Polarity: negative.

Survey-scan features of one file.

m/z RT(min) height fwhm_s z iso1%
135.030 2.67 5.2e5 11 - -
259.031 2.67 1.8e5 30 - -
248.021 2.72 4.1e5 31 2 31
204.052 2.72 2.2e5 32 - -
468.089 2.74 1.0e5 29 - -
483.146 2.74 5.4e4 35 - -
144.031 2.75 6.2e5 33 1 5
84.009 2.75 3.5e5 33 - -
259.533 2.75 6.3e4 23 - -
555.067 2.75 4.5e4 34 - -
395.101 2.77 2.2e5 21 1 19
449.075 2.77 1.7e5 31 1 19
466.089 2.77 1.7e5 27 - -
957.206 2.77 7.0e4 32 1 46
394.105 2.77 5.4e4 21 - -
448.079 2.77 5.1e4 26 - -
190.055 2.80 1.8e5 21 - -
473.073 2.80 8.5e4 44 1 25
101.061 2.82 2.9e5 36 - -
419.065 2.84 4.8e5 40 - -
418.069 2.85 1.4e5 37 - -
121.030 2.87 5.7e5 29 1 9
89.025 2.87 5.5e5 11 - -
143.035 2.87 9.1e4 44 - -
445.078 2.87 7.6e4 18 - -
157.015 2.87 6.6e4 38 - -
284.032 2.87 5.6e4 11 2 33
527.069 2.87 5.5e4 20 - -
186.041 2.87 4.7e4 58 - -
392.073 2.92 9.5e4 19 1 35
390.074 2.93 1.6e5 32 - -
929.208 2.93 1.5e5 17 1 44
869.189 2.93 1.2e5 15 1 32
174.041 2.93 1.1e5 42 - -
897.183 2.93 1.0e5 15 1 40
420.069 2.93 8.8e4 34 1 15
309.010 2.93 8.2e4 31 - -
928.212 2.93 7.2e4 15 - -
868.192 2.93 5.0e4 11 - -
896.185 2.93 4.6e4 18 - -
367.089 2.95 1.1e5 18 1 15
391.070 2.95 6.3e5 33 - -
161.046 2.95 5.4e5 29 1 6
915.192 2.95 5.4e4 26 - -
134.048 2.95 5.0e4 47 - -
95.025 2.95 4.5e4 39 - -
439.091 2.97 8.5e4 31 - -
436.063 2.97 6.5e4 38 1 12
231.032 2.97 4.8e4 23 - -
196.867 3.00 5.7e5 18 - -
214.833 3.00 4.1e5 26 - -
212.835 3.00 3.8e5 24 - -
205.833 3.00 2.7e5 20 - -
125.900 3.00 1.9e5 33 - -
107.934 3.00 1.9e5 24 - -
198.865 3.00 1.4e5 23 - -
292.768 3.00 1.1e5 12 - -
434.063 3.00 1.1e5 33 - -
383.699 3.00 6.6e4 5 - -
154.015 3.00 6.2e4 45 - -
507.108 3.00 4.8e4 31 - -
435.060 3.02 3.4e5 38 - -
285.800 3.02 1.3e5 11 - -
283.802 3.02 1.1e5 12 - -
305.764 3.02 5.3e4 12 - -
194.869 3.03 6.4e5 17 - -
116.935 3.03 5.8e5 27 - -
123.902 3.03 5.2e5 41 - -
203.869 3.03 3.7e5 18 - -
223.799 3.03 3.4e5 8 - -
132.868 3.03 3.4e5 39 - -
205.868 3.03 3.2e5 18 - -
219.864 3.03 2.9e5 14 - -
221.863 3.03 2.5e5 13 - -
379.053 3.03 2.1e5 30 - -
134.865 3.03 2.1e5 39 - -
221.801 3.03 2.1e5 14 - -
225.796 3.03 1.8e5 14 - -
216.831 3.03 1.7e5 27 - -
294.766 3.03 1.7e5 11 - -
353.050 3.03 1.3e5 18 1 27
207.831 3.03 1.1e5 21 - -
296.764 3.03 1.1e5 11 - -
72.009 3.03 9.0e4 41 - -
146.926 3.03 9.0e4 30 - -
303.766 3.03 8.8e4 12 - -
207.866 3.03 7.7e4 17 - -
312.732 3.03 7.5e4 6 - -
337.907 3.03 6.4e4 35 - -
314.730 3.03 6.3e4 6 - -
301.768 3.03 6.3e4 12 - -
287.798 3.03 5.8e4 12 - -
294.800 3.03 5.4e4 12 - -
385.697 3.03 5.3e4 6 - -
105.936 3.05 3.7e5 29 - -
203.835 3.05 2.3e5 20 - -
127.898 3.08 8.3e4 30 - -
261.942 3.08 5.7e4 30 - -
223.861 3.08 5.0e4 12 - -
148.925 3.08 5.0e4 30 - -
257.031 3.10 5.3e4 19 - -
564.127 3.10 5.2e4 27 - -
187.025 3.10 3.8e5 33 1 8
387.038 3.10 6.6e4 15 - -
129.015 3.10 5.6e4 9 - -
176.039 3.10 4.6e4 17 - -
565.124 3.15 2.3e5 29 - -
307.085 3.20 1.1e5 12 1 13
566.127 3.20 6.4e4 20 - -
253.020 3.23 8.8e4 16 - -
404.089 3.23 5.1e4 38 - -
128.981 3.23 4.9e4 21 - -
365.037 3.25 2.6e5 53 1 15
378.074 3.25 1.7e5 23 - -
269.031 3.25 1.1e5 20 - -
336.083 3.25 6.0e4 12 - -
227.794 3.25 5.1e4 6 - -
75.009 3.28 4.0e5 17 - -
119.035 3.28 1.4e5 23 - -
188.020 3.28 1.3e5 27 - -
334.084 3.28 1.1e5 9 - -
162.013 3.28 1.1e5 38 - -
136.863 3.28 7.5e4 20 - -
121.041 3.28 5.9e4 44 - -
182.046 3.28 5.1e4 32 - -
407.065 3.30 5.6e5 14 - -
335.080 3.30 4.2e5 15 - -
202.012 3.30 3.5e5 24 - -
87.009 3.30 2.8e5 59 - -
221.801 3.30 2.5e5 3 - -
406.069 3.30 1.4e5 13 - -
228.052 3.30 6.9e4 20 - -
403.033 3.30 4.8e4 12 - -
87.045 3.33 1.5e5 35 - -
189.004 3.33 7.7e4 26 - -
147.019 3.33 7.6e4 45 - -
101.025 3.35 4.0e5 47 - -
127.004 3.35 3.7e5 50 - -
220.047 3.35 9.1e4 29 - -
408.068 3.35 6.0e4 20 - -
145.009 3.35 5.0e4 33 - -
168.067 3.38 7.8e4 27 - -
129.014 3.38 7.0e4 14 - -
258.062 3.38 5.2e4 20 - -
180.031 3.40 5.1e4 36 - -
229.036 3.42 4.9e4 21 - -
425.058 3.43 2.0e5 18 - -
183.013 3.43 5.7e4 24 - -
275.041 3.45 1.3e5 32 - -
129.058 3.45 6.0e4 27 - -
362.034 3.45 5.6e4 30 - -
266.999 3.47 5.0e4 27 - -
385.064 3.50 6.8e4 24 - -
349.059 3.50 3.3e5 30 1 15
125.900 3.50 1.2e5 8 - -
380.073 3.50 1.0e5 23 - -
203.002 3.50 1.0e5 18 - -
533.059 3.50 9.8e4 20 1 21
348.063 3.50 8.2e4 30 1 8
436.092 3.50 6.8e4 32 - -
337.042 3.50 6.2e4 6 - -
293.998 3.50 5.8e4 45 - -
532.063 3.50 4.6e4 3 - -
320.068 3.50 4.6e4 11 - -
316.068 3.50 4.6e4 24 - -
321.064 3.52 1.5e5 26 - -
372.972 3.52 7.6e4 28 - -
233.012 3.53 7.9e4 16 - -
185.010 3.53 5.6e4 20 - -
236.005 3.58 2.9e5 65 - -
129.015 3.58 9.0e4 30 - -
86.033 3.58 5.8e4 77 - -
507.117 3.58 5.0e4 26 - -
125.900 3.61 9.5e4 6 - -
683.115 3.65 6.2e4 32 - -
94.030 3.66 5.7e4 47 - -
192.067 3.66 4.5e4 36 - -
210.983 3.68 1.0e5 56 - -
246.034 3.68 7.6e4 25 - -
128.980 3.68 6.8e4 32 - -
469.115 3.70 1.1e5 4 - -
115.040 3.71 1.1e5 39 - -
103.999 3.71 5.7e4 83 - -
886.560 3.73 8.3e4 49 1 82
764.529 3.76 5.3e4 28 - -
272.042 3.78 8.0e4 27 - -
768.558 3.81 4.8e4 27 - -
788.551 3.83 1.8e5 49 - -
453.095 3.83 1.3e5 38 - -
351.058 3.83 7.2e4 31 - -
960.204 3.83 7.1e4 31 - -
125.900 3.83 7.0e4 20 - -
208.986 3.86 2.9e5 72 - -
459.057 3.86 9.1e4 29 - -
722.517 3.86 6.8e4 28 - -
221.801 3.86 6.6e4 12 - -
199.025 3.86 4.7e4 41 - -
373.023 3.91 5.0e5 33 1 12
372.027 3.91 1.4e5 19 - -
837.163 3.91 9.0e4 27 - -
